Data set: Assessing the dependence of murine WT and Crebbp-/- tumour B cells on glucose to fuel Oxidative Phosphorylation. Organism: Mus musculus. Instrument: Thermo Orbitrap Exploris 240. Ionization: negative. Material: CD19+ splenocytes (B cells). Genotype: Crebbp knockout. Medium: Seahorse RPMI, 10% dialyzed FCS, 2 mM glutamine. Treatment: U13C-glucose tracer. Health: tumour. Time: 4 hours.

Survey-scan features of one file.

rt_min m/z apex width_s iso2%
15.58 536.704 1.1e5 11 -
15.58 724.614 1.0e5 14 -
15.58 520.756 9.5e4 12 -
15.58 702.633 9.5e4 10 -
15.58 298.862 9.4e4 9 -
15.58 680.650 9.2e4 9 50
15.58 642.695 9.1e4 11 -
15.58 566.718 7.1e4 15 -
15.58 658.669 7.1e4 8 -
15.58 422.798 6.7e4 11 -
15.58 474.730 6.5e4 9 -
15.58 460.754 6.4e4 10 -
15.58 561.716 6.3e4 11 -
15.58 603.707 5.9e4 10 -
15.58 620.713 5.7e4 10 -
15.58 840.544 5.3e4 10 -
15.58 804.587 5.0e4 8 -
15.58 110.001 5.0e4 14 -
15.58 634.624 5.0e4 8 -
15.58 598.666 4.8e4 8 -
15.58 254.863 4.7e4 26 -
15.58 210.882 4.3e4 9 -
15.58 660.666 4.2e4 8 -
15.58 673.662 4.0e4 7 -
15.58 720.605 4.0e4 8 -
15.58 604.738 3.8e4 12 -
15.58 622.685 3.8e4 11 -
15.59 496.712 2.6e5 9 -
15.59 374.773 2.5e5 8 -
15.59 580.694 1.9e5 12 -
15.59 294.826 1.6e5 10 -
15.59 416.764 1.2e5 12 -
15.59 558.712 9.9e4 9 -
15.59 664.677 9.8e4 13 -
15.59 542.738 9.7e4 13 -
15.59 376.771 9.7e4 10 -
15.59 430.740 7.7e4 9 -
15.59 764.632 6.3e4 8 42
15.59 740.588 5.9e4 9 -
15.59 878.500 4.5e4 11 -
15.59 696.624 4.4e4 8 -
15.59 704.631 4.4e4 12 -
15.59 644.692 4.2e4 9 -
15.59 514.683 4.1e4 5 -
15.59 726.676 3.9e4 13 -
15.59 630.672 3.8e4 7 -
15.59 654.684 3.8e4 9 -
15.59 623.685 3.8e4 7 -
15.61 498.709 1.1e5 10 -
15.61 718.607 6.9e4 9 -
15.61 604.674 6.8e4 13 -
15.61 512.685 6.7e4 8 -
15.61 620.648 6.4e4 9 -
15.61 438.771 5.7e4 9 -
15.61 864.525 5.5e4 9 -
15.61 266.011 4.4e4 18 -
15.61 503.751 4.4e4 12 -
15.61 560.710 4.2e4 9 -
15.61 612.693 3.9e4 8 -
15.61 756.562 3.7e4 8 -
15.63 536.730 5.8e4 8 -
15.63 550.725 5.3e4 6 -
15.63 129.019 5.2e4 205 -
15.64 115.004 5.1e4 11 -
15.64 83.025 3.9e4 8 -
15.67 298.877 3.8e4 26 -
15.72 488.782 1.5e5 12 -
15.72 440.802 8.7e4 7 -
15.72 71.014 6.3e4 4 -
15.72 379.833 5.2e4 8 -
15.72 798.630 5.1e4 7 -
15.72 676.693 4.7e4 9 -
15.72 572.726 4.1e4 11 -
15.74 532.772 7.8e4 11 -
15.75 554.754 1.0e5 11 -
15.75 442.772 4.4e4 18 -
15.77 310.878 4.0e5 20 -
15.77 366.844 3.8e5 16 -
15.77 432.816 3.4e5 12 11
15.77 472.808 1.2e5 12 -
15.77 538.780 8.0e4 12 -
15.77 594.747 5.3e4 12 -
15.77 660.719 4.9e4 7 -
15.77 371.846 3.9e4 10 -
15.80 162.960 2.8e5 9 -
15.80 296.856 3.8e4 18 -
15.80 482.765 3.7e4 15 -
15.82 350.870 2.7e5 18 -
15.82 115.004 5.8e4 9 -
15.82 71.014 5.8e4 6 -
15.82 282.903 5.5e4 22 -
15.82 426.798 5.4e4 19 -
15.85 410.824 6.1e4 30 -
15.87 360.827 5.5e4 21 -
15.87 466.790 4.4e4 17 -
15.87 216.931 4.3e4 26 -
15.87 409.931 4.0e4 22 -
15.88 262.904 5.5e4 29 -
15.90 238.889 1.1e5 31 -
15.90 327.985 6.5e4 28 -
